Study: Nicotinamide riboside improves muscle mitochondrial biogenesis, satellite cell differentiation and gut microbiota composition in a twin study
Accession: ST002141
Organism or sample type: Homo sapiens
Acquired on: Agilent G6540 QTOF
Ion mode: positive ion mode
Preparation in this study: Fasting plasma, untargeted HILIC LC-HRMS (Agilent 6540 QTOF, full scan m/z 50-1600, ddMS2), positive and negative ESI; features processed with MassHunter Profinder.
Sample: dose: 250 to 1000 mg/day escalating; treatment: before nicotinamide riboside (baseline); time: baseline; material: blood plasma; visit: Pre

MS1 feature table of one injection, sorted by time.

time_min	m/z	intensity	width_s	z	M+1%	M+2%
8.37	271.915	4.5e2	7	-	-	-
8.37	307.911	4.2e2	6	-	-	-
8.38	395.355	5.7e2	18	-	-	-
8.38	600.466	4.8e2	31	-	-	-
8.38	369.383	4.4e2	20	-	-	-
8.39	266.223	4.9e2	6	-	-	-
8.40	378.980	1.2e3	4	-	-	-
8.40	503.958	8.4e2	3	-	-	-
8.40	243.287	4.4e2	15	-	-	-
8.40	428.341	4.1e2	5	-	-	-
8.41	90.935	4.7e2	17	-	-	-
8.42	112.039	5.4e2	10	-	-	-
8.43	193.975	8.0e2	6	-	-	-
8.44	124.039	5.4e2	10	-	-	-
8.45	336.326	4.0e2	6	-	-	-
8.46	226.161	6.0e2	9	-	-	-
8.46	483.402	3.8e2	12	-	-	-
8.47	307.915	5.0e2	6	-	-	-
8.47	271.918	4.9e2	5	-	-	-
8.47	565.566	4.5e2	51	-	-	-
8.47	275.934	4.2e2	6	-	-	-
8.48	496.415	7.6e2	5	-	-	-
8.48	143.118	6.2e2	18	-	-	-
8.48	211.086	4.2e2	4	-	-	-
8.49	226.178	4.4e2	5	-	-	-
8.50	119.089	1.2e3	4	-	-	-
8.50	644.494	4.0e2	5	-	-	-
8.52	424.363	1.0e3	31	-	-	-
8.52	675.677	4.7e2	23	-	-	-
8.52	239.080	4.6e2	12	-	-	-
8.52	103.049	4.0e2	4	-	-	-
8.53	129.102	5.9e2	2	-	-	-
8.53	195.187	5.4e2	18	-	-	-
8.54	419.313	4.9e2	13	-	-	-
8.54	316.320	4.2e2	21	-	-	-
8.54	413.269	3.8e2	5	-	-	-
8.55	310.310	1.3e3	46	-	-	-
8.55	312.361	5.5e2	7	-	-	-
8.55	243.290	4.5e2	7	-	-	-
8.56	123.084	9.5e2	6	-	-	-
